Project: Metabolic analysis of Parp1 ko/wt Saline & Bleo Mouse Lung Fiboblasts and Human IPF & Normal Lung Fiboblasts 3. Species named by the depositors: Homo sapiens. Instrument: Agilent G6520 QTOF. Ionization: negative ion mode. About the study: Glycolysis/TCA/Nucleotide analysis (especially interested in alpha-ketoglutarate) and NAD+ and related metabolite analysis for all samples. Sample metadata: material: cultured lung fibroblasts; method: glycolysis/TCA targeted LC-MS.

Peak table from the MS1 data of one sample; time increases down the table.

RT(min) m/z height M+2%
25.59 1010.021 6.1e2 -
25.61 157.120 6.2e2 -
25.64 285.098 1.3e3 -
25.64 272.880 5.9e2 -
25.66 94.980 5.8e2 -
25.67 292.890 1.0e3 -
25.71 214.912 8.2e2 -
25.71 1079.999 6.2e2 -
25.72 233.922 1.5e3 -
25.72 246.888 5.7e2 -
25.74 982.303 8.4e2 -
25.74 856.974 5.9e2 -
25.76 755.985 6.6e2 -
25.77 191.019 7.9e2 -
25.77 143.106 7.1e2 -
25.77 248.042 6.6e2 -
25.77 338.895 6.2e2 -
25.79 115.075 6.8e2 -
25.79 152.937 5.7e2 -
25.80 260.918 9.3e2 -
25.82 292.887 1.3e3 -
25.82 134.894 6.8e2 -
25.82 255.822 6.1e2 -
25.84 173.077 6.3e2 -
25.89 691.969 1.3e3 -
25.89 755.983 8.1e2 -
25.90 209.934 1.1e3 -
25.90 132.937 7.1e2 -
25.90 581.952 6.3e2 -
25.92 212.927 6.3e2 -
25.94 233.922 1.2e3 -
25.97 194.904 8.1e2 -
26.00 983.990 8.5e2 -
26.00 691.978 8.5e2 -
26.00 173.078 6.4e2 -
26.02 196.903 5.9e2 -
26.04 329.920 8.3e2 -
26.07 332.915 1.4e3 -
26.07 1008.009 6.8e2 -
26.07 909.055 6.8e2 -
26.07 978.983 6.6e2 -
26.09 257.924 1.4e3 -
26.09 337.896 9.4e2 -
26.09 287.910 6.4e2 -
26.10 157.123 9.0e2 -
26.10 246.886 5.9e2 -
26.12 233.925 1.4e3 -
26.14 116.967 1.0e3 -
26.15 984.009 1.1e3 -
26.15 94.980 5.9e2 -
26.17 276.931 1.0e3 -
26.19 364.887 7.8e2 -
26.19 331.920 7.0e2 -
26.22 260.920 9.0e2 -
26.22 191.020 8.2e2 -
26.22 331.916 7.9e2 -
26.25 338.895 7.1e2 -
26.27 234.923 1.3e3 -
26.27 780.028 1.3e3 -
26.27 152.939 6.2e2 -
26.29 209.065 6.0e2 -
26.30 249.036 1.7e3 -
26.30 314.906 1.3e3 -
26.30 173.077 5.9e2 -
26.32 292.891 1.4e3 -
26.32 337.898 9.5e2 -
26.32 335.901 8.4e2 -
26.32 186.972 7.0e2 -
26.34 194.905 9.4e2 -
26.34 272.885 6.9e2 -
26.34 241.217 5.7e2 -
26.35 396.864 1.0e3 -
26.35 287.909 6.2e2 -
26.37 440.869 7.6e2 -
26.39 261.058 1.1e3 -
26.39 310.901 8.1e2 -
26.39 284.266 6.9e2 -
26.40 332.912 1.4e3 -
26.40 827.991 7.5e2 -
26.40 337.894 6.5e2 -
26.43 329.923 8.3e2 -
26.43 364.891 6.9e2 -
26.43 248.045 5.9e2 -
26.47 248.041 6.5e2 -
26.48 314.908 1.2e3 -
26.52 211.927 6.1e2 -
26.55 211.932 6.9e2 -
26.55 191.017 6.1e2 -
26.57 260.917 8.4e2 -
26.58 209.932 1.2e3 -
26.60 156.944 1.1e3 -
26.60 1042.047 1.1e3 -
26.60 171.101 6.2e2 -
26.60 176.981 6.2e2 -
26.62 116.964 5.8e2 -
26.63 208.070 8.7e2 -
26.63 257.921 8.5e2 -
26.63 331.913 6.7e2 -
26.65 1005.977 7.1e2 -
26.65 256.236 6.8e2 -
26.65 978.972 6.7e2 -
26.65 191.019 6.6e2 -
26.67 306.071 6.1e2 -
26.68 1063.022 8.2e2 -
26.70 310.900 8.4e2 -
26.73 984.010 8.6e2 -
26.73 134.893 5.9e2 -
26.75 248.045 6.6e2 -
26.77 171.134 8.4e2 -
26.77 755.980 6.3e2 -
26.78 156.947 9.7e2 -
26.80 1034.992 8.3e2 -
26.82 116.968 7.3e2 -
26.82 257.925 7.2e2 -
26.82 173.078 6.7e2 -
26.87 116.964 6.6e2 -
26.88 176.044 1.1e3 -
26.88 1005.962 6.2e2 -
26.90 263.053 8.4e2 -
26.90 983.986 8.4e2 -
26.90 195.809 7.1e2 -
26.92 343.071 1.3e3 -
26.92 1080.009 7.0e2 -
26.92 186.972 6.6e2 -
26.95 332.915 7.5e2 -
26.97 208.068 8.7e2 -
26.98 156.945 1.3e3 -
27.00 433.289 8.0e2 -
27.00 806.227 7.6e2 -
27.01 155.944 1.2e3 -
27.01 197.806 8.4e2 -
27.03 489.280 8.5e2 -
27.05 285.049 6.5e2 -
27.05 257.815 5.9e2 -
27.05 299.002 5.8e2 -
27.05 1034.984 5.7e2 -
27.06 706.992 1.3e3 -
27.08 1008.000 9.6e2 -
27.08 978.982 6.8e2 -
27.08 503.277 6.3e2 -
27.10 116.968 8.8e2 -
27.10 284.270 6.6e2 -
27.10 174.058 6.6e2 -
27.10 661.372 6.1e2 -
27.11 193.053 1.3e3 -
27.11 882.025 7.1e2 -
27.11 209.065 7.0e2 -
27.11 501.265 6.4e2 -
27.13 115.076 7.1e2 -
27.13 515.284 6.7e2 -
27.16 209.069 5.9e2 -
27.18 121.032 7.1e2 -
27.18 299.006 5.9e2 -
27.20 513.296 6.5e2 -
27.21 1063.020 8.6e2 -
27.21 233.922 7.6e2 -
27.23 281.247 1.6e3 -
27.23 959.980 1.2e3 -
27.23 1079.997 7.9e2 -
27.23 130.088 6.9e2 -
27.23 940.004 5.9e2 -
27.25 706.987 1.2e3 -
27.25 1176.235 1.1e3 -
27.25 489.282 8.8e2 -
27.25 470.254 8.5e2 -
27.25 236.180 6.3e2 -
27.26 967.995 1.3e3 -
27.26 497.287 6.9e2 -
27.28 325.183 1.0e3 -
27.30 984.002 1.2e3 -
27.30 351.219 1.1e3 -
27.30 444.239 5.9e2 -
27.31 437.267 7.6e2 -
27.31 1177.218 6.4e2 -
27.33 487.283 1.6e3 -
27.33 433.293 1.2e3 -
27.33 265.149 1.0e3 -
27.33 463.281 7.9e2 -
27.33 1008.000 7.2e2 -
27.33 1034.990 6.6e2 -
27.33 635.357 6.2e2 -
27.35 271.157 9.3e2 -
27.35 1005.969 8.5e2 -
27.35 171.135 7.9e2 -
27.35 263.052 7.9e2 -
27.35 156.945 7.6e2 -
27.35 174.058 5.8e2 -
27.35 325.015 5.8e2 -
27.36 325.183 1.1e3 -
27.36 253.215 8.8e2 -
27.36 1043.033 6.1e2 -
27.36 255.376 5.8e2 -
27.38 909.052 6.2e2 -
27.38 299.006 5.9e2 -
27.38 236.175 5.9e2 -
27.38 197.807 5.7e2 -
27.41 470.251 5.8e2 -
27.43 663.351 7.5e2 -
27.43 1080.014 6.1e2 -
27.43 339.030 5.9e2 -
27.46 176.044 1.4e3 -
27.50 234.923 8.5e2 -
27.51 958.515 5.7e2 -
27.53 257.818 7.6e2 -
27.53 279.231 5.8e2 -
27.53 269.246 5.8e2 -
27.56 236.179 6.9e2 -
27.56 503.275 6.2e2 -
27.58 1031.022 9.3e2 -
27.58 177.039 7.2e2 -
27.59 312.906 1.0e3 -
27.59 259.923 6.7e2 -
27.59 292.888 6.3e2 -
27.61 271.084 6.0e2 -
27.61 423.089 6.0e2 -
27.63 807.989 1.2e3 -
27.63 171.102 8.8e2 -
27.63 255.821 8.4e2 -
27.63 171.133 8.0e2 -
27.63 248.046 8.0e2 -
27.63 1063.031 6.6e2 -
27.63 1005.987 6.1e2 -
27.64 193.056 1.5e3 -
27.64 255.823 7.5e2 -
27.64 219.847 6.6e2 -
27.66 257.924 7.1e2 -
27.69 116.972 9.3e2 -
27.69 263.051 7.7e2 -
27.69 299.006 5.9e2 -
27.71 143.106 9.2e2 -
27.71 433.290 6.6e2 -
27.73 271.152 8.6e2 -
27.73 192.068 5.8e2 -
27.73 581.367 5.7e2 -
27.74 470.253 7.0e2 -
27.74 171.101 6.4e2 -
27.76 199.169 7.7e2 -
27.76 211.932 6.0e2 -
27.79 157.122 1.8e3 -
27.79 959.979 1.1e3 -
27.79 339.033 8.5e2 -
27.81 193.053 1.3e3 -
27.81 433.297 7.9e2 -
27.83 174.953 1.4e3 -
27.83 115.075 1.2e3 -
27.83 1031.013 1.1e3 -
27.84 380.984 8.0e2 -
27.84 339.029 7.2e2 -
27.84 351.216 6.9e2 -
27.84 345.088 6.3e2 -
27.84 310.901 6.2e2 -
27.86 265.147 1.0e3 -
27.86 287.911 5.9e2 -
27.88 116.970 1.0e3 -
27.89 177.040 7.5e2 -
27.91 325.017 8.1e2 -
27.91 130.087 7.3e2 -
27.91 236.174 6.0e2 -
27.93 299.004 6.2e2 -
27.93 332.912 6.1e2 -
27.94 364.886 6.8e2 -
27.96 958.225 8.1e2 -
27.96 121.031 7.8e2 -
27.96 177.036 6.1e2 -
27.98 194.903 6.7e2 -
27.98 387.022 5.9e2 -
27.99 263.053 8.4e2 -
27.99 423.089 6.8e2 -
28.01 351.222 7.4e2 -
28.04 312.904 9.3e2 -
28.04 269.248 6.9e2 -
28.04 136.890 5.9e2 -
28.06 234.925 7.8e2 -
28.06 312.175 7.0e2 -
28.06 209.064 6.5e2 -
28.08 325.021 9.0e2 -
28.08 345.084 6.5e2 -
28.09 330.917 1.3e3 -
28.09 487.280 8.8e2 -
28.09 176.985 7.8e2 -
28.09 766.537 6.6e2 -
28.09 280.982 6.6e2 -
28.11 299.000 7.3e2 -
28.13 227.200 1.2e3 -
28.13 180.998 7.0e2 -
28.13 257.925 6.2e2 -
28.16 177.040 8.6e2 -
28.16 199.168 7.5e2 -
28.17 225.076 7.2e2 -
28.17 195.032 5.9e2 -
28.19 305.018 8.6e2 -
28.24 325.184 9.2e2 -
28.24 271.086 7.6e2 -
28.26 288.908 1.6e3 -
28.26 487.286 7.8e2 -
28.26 380.980 6.5e2 -
28.27 325.015 9.3e2 -
28.27 121.033 6.2e2 -
28.29 209.934 1.0e3 -
28.29 330.921 9.8e2 -
28.29 312.170 6.5e2 -
28.29 257.817 5.7e2 -
28.31 194.906 1.2e3 -
28.31 174.989 9.5e2 -
28.31 347.007 6.1e2 -
28.31 269.248 5.9e2 -
28.32 199.172 6.4e2 -
28.32 249.974 6.1e2 -
28.36 312.907 1.3e3 -
28.36 174.955 1.2e3 -
28.36 856.979 7.8e2 -
28.37 255.822 6.5e2 -
28.41 1046.008 5.9e2 -
28.42 691.975 1.3e3 -
28.42 299.004 7.4e2 -
28.42 332.915 7.1e2 -
28.42 269.240 6.3e2 -
28.44 314.903 7.9e2 -
28.46 136.891 6.6e2 -
28.46 279.231 5.7e2 -
28.47 728.995 8.2e2 -
28.49 253.219 8.4e2 -
28.51 257.238 6.0e2 -
28.52 234.921 9.8e2 -
28.52 351.219 7.2e2 -
28.54 209.071 7.0e2 -
28.54 339.030 6.2e2 -
28.54 255.820 5.8e2 -
28.56 330.917 1.2e3 -
28.56 233.923 1.1e3 -
28.56 305.020 8.1e2 -
28.56 325.181 7.5e2 -
28.56 176.984 6.5e2 -
28.59 199.170 5.8e2 -
28.61 209.933 1.0e3 -
28.62 174.988 7.3e2 -
28.62 345.090 6.0e2 -
28.64 292.888 7.8e2 -
28.66 171.134 1.3e3 -
28.66 223.017 6.4e2 -
28.67 284.266 1.4e3 -
28.71 983.990 1.1e3 -
28.71 115.073 1.1e3 -
28.71 121.031 8.9e2 -
28.72 174.957 9.1e2 -
28.72 325.017 8.4e2 -
28.74 325.185 8.4e2 -
28.74 257.924 6.7e2 -
28.76 417.070 6.4e2 -
28.76 287.910 6.0e2 -
28.80 312.908 1.1e3 -
28.80 1034.993 7.1e2 -
28.82 129.091 7.1e2 -
28.84 143.107 1.1e3 -
28.84 314.909 6.6e2 -
28.84 211.930 6.0e2 -
28.85 288.907 1.3e3 -
28.85 248.043 1.1e3 -
28.85 280.977 6.0e2 -
28.89 978.977 8.6e2 -
28.89 174.986 7.8e2 -
28.89 423.091 6.3e2 -
28.90 234.922 8.7e2 -
28.92 253.216 1.1e3 -
28.94 325.181 7.5e2 -
28.95 249.973 9.0e2 -
28.95 199.169 6.1e2 -
28.97 265.148 1.0e3 -
28.97 417.072 8.1e2 -
28.99 271.156 8.6e2 -
29.00 274.051 8.6e2 -
29.00 287.909 7.0e2 -
29.02 121.034 9.4e2 -
29.02 435.078 9.0e2 -
29.02 223.019 8.1e2 -
29.02 152.936 5.8e2 -
29.04 1176.226 9.4e2 -
29.04 1008.000 7.4e2 -
29.05 284.268 1.2e3 -
29.05 299.002 7.0e2 -
29.09 225.079 6.6e2 -
29.10 288.909 1.2e3 -
29.10 325.183 7.9e2 -
29.12 177.039 7.8e2 -
29.12 155.946 6.5e2 -
29.14 305.015 6.1e2 -
29.15 274.051 8.9e2 -
29.15 265.146 8.4e2 -
29.15 257.926 6.5e2 -
29.19 171.100 7.9e2 -
29.19 345.088 7.5e2 -
29.19 999.017 6.7e2 -
29.20 176.988 7.6e2 -
29.22 233.924 9.5e2 -
29.22 130.087 8.7e2 -
29.22 269.247 7.2e2 -
29.22 314.902 5.8e2 -
29.24 263.052 1.1e3 -
29.24 174.954 1.1e3 -
29.29 209.932 9.2e2 -
